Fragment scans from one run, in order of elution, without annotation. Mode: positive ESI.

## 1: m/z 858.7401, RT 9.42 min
Mass|rel. int.
88.1126|3
184.0734|7
360.3524|5
561.4517|3
599.5049|54
601.5201|7
602.5255|3
640.6292|37
675.5351|2
675.6653|2
775.5447|2
799.5290|3
841.6954|3
858.7318|100

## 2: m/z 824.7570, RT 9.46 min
Mass|rel. int.
184.0728|14
264.2681|24
502.4990|20
520.5099|4
793.6327|66
806.5695|4
806.7382|100

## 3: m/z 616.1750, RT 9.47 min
Mass|rel. int.
478.3890|100
557.1576|10
616.1761|57

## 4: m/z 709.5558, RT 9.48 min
Mass|rel. int.
295.2284|4
296.2288|3
341.2086|10
369.3520|6
370.3542|8
478.3882|12
557.1642|4
616.1740|13
616.4655|1
616.4955|1
616.5396|2
664.5651|2
676.2372|1
709.5543|100

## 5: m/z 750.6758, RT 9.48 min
Mass|rel. int.
88.1128|25
341.2061|2
369.3524|1
370.3538|1
616.1705|2
709.5533|19
709.6382|3
745.6233|13
750.6750|100

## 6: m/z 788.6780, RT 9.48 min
Mass|rel. int.
184.0725|31
489.3949|6
491.4082|12
573.4854|4
601.5201|17
709.5538|9
709.6266|3
745.6245|9
750.5569|9
750.6730|100
771.6552|3
788.6708|71

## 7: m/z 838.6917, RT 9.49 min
Mass|rel. int.
184.0723|19
489.3932|4
491.4104|9
493.4283|3
517.4260|7
571.4715|4
573.4875|7
599.5067|5
601.5186|12
750.6746|21
788.6118|71
788.6745|30
821.6662|4
838.6886|100

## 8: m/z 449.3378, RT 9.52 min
Mass|rel. int.
59.0622|37
149.0240|10
279.1584|4
301.1371|6
391.2835|14
413.2648|100
449.3340|5

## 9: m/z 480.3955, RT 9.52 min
Mass|rel. int.
88.1124|37
89.1140|12
149.0260|7
301.1409|5
391.2874|10
413.2657|100
449.3451|28
480.3965|8

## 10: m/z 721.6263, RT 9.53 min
Mass|rel. int.
59.0619|15
317.2072|6
369.3551|9
411.3452|4
439.3745|22
467.4119|8
495.4411|13
523.4754|3
551.5016|14
663.5706|4
685.5492|43
712.5665|34
712.6434|41
721.6253|100

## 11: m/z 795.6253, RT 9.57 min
Mass|rel. int.
197.0816|18
255.0525|13
271.0485|11
289.0573|12
429.3694|13
491.3379|24
492.4039|13
507.3321|7
743.6240|81
761.6295|24
778.5352|27
778.5833|12
778.6610|69
795.6370|100

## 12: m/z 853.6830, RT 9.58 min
Mass|rel. int.
184.0725|4
795.6261|4
795.6489|3
803.6906|5
812.6171|35
817.6074|100
817.7097|9
853.6890|19

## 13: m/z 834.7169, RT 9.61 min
Mass|rel. int.
88.1128|6
184.0724|41
575.5027|100
577.5192|8
603.5346|24
649.5172|7
651.5308|7
773.5121|8
775.5275|5
806.5692|47
806.6982|5
832.5831|68
832.7136|37
834.7231|99

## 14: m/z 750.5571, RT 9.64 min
Mass|rel. int.
88.1114|5
329.2180|6
383.3669|3
515.4136|8
579.5378|100
694.5400|18
750.5598|31

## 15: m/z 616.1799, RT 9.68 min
Mass|rel. int.
149.0230|100
167.0337|9
279.1615|4
391.2857|13
616.1765|17

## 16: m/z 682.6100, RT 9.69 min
Mass|rel. int.
149.0223|29
181.0470|9
297.2411|20
313.2717|14
369.3484|85
370.3535|10
391.2820|38
557.1615|30
616.1772|100
616.4165|11
647.6357|32
665.4484|12
665.6447|42
682.6158|16

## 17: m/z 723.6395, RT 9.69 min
Mass|rel. int.
297.2440|17
339.2915|12
341.3087|11
369.3516|66
391.2887|18
557.1688|13
616.1760|49
647.6312|51
665.4579|9
665.6375|22
682.5516|11
682.6199|28
682.6453|10
723.6357|100

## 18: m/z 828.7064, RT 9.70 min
Mass|rel. int.
184.0729|4
491.4076|17
493.4234|26
517.4251|15
519.4420|13
545.4601|4
547.4713|8
573.4850|7
575.5042|27
601.5200|15
773.6627|3
790.6230|13
790.6913|100
828.7046|25

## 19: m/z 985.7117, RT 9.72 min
Mass|rel. int.
291.2315|11
347.2589|3
655.4938|17
894.7505|17
936.7673|17
963.7299|100
980.7581|22
980.8062|7
981.2724|5
985.7102|56

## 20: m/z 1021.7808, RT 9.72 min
Mass|rel. int.
575.5076|3
655.4883|7
894.7347|8
894.7563|5
936.7497|5
936.7906|4
963.7322|58
980.7474|8
980.7806|6
982.5952|3
985.7112|100
985.7914|6
985.8472|16
1021.7799|25

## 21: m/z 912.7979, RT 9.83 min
Mass|rel. int.
601.5182|15
873.6975|6
897.6962|100

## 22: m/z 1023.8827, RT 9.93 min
Mass|rel. int.
184.0727|22
623.5008|11
647.5029|21
649.5134|3
671.4982|3
951.7476|6
968.7684|80
992.7066|6
992.7740|18
992.8286|8
1005.9045|4
1023.8805|100

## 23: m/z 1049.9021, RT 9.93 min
Mass|rel. int.
184.0728|16
623.5012|1
647.5037|1
767.6462|1
769.6571|1
793.6575|1
968.7734|5
992.7725|1
1005.8915|1
1023.7387|3
1023.8818|14
1031.9054|5
1049.8992|100

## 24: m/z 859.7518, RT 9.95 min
Mass|rel. int.
59.0628|12
559.4738|25
561.4875|18
571.4736|4
573.4878|7
585.4857|6
587.4974|3
597.4865|11
599.5026|13
758.5760|5
839.7108|11
849.6935|60
856.7388|97
859.7509|100

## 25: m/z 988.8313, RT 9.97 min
Mass|rel. int.
88.1124|4
949.7211|34
964.8245|31
973.7230|69
973.7986|100
988.8183|36

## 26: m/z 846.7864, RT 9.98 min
Mass|rel. int.
546.4594|5
547.4711|29
548.4762|77
549.4790|79
573.4869|26
574.4916|85
575.4946|100
576.5067|5
577.5094|5
599.5019|6
600.5065|24
601.5096|35
811.7083|4
829.7194|46

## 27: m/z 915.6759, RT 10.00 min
Mass|rel. int.
88.1130|17
900.7126|100
915.6821|9

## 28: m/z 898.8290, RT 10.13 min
Mass|rel. int.
574.4924|9
575.4979|12
576.5079|10
577.5109|10
598.4928|16
599.5017|43
600.5085|83
601.5126|100
602.5235|22
603.5272|24
626.5237|9
627.5276|13
863.7418|7
881.7532|88

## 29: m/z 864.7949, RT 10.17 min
Mass|rel. int.
559.4724|10
561.4868|52
563.5037|10
573.4911|10
575.4989|10
585.4869|11
587.5005|12
599.5034|25
601.5221|7
841.7283|13
858.7538|100
864.7919|10

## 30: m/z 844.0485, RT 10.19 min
Mass|rel. int.
215.1779|3
523.4764|17
547.4752|8
571.4783|13
573.4882|27
577.5209|100
599.5020|16

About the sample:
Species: Mus musculus
Preparation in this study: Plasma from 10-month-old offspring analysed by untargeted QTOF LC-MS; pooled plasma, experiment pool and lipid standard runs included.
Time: 10 months
Material: plasma
Treatment: maternal Western diet plus BPA
Dataset: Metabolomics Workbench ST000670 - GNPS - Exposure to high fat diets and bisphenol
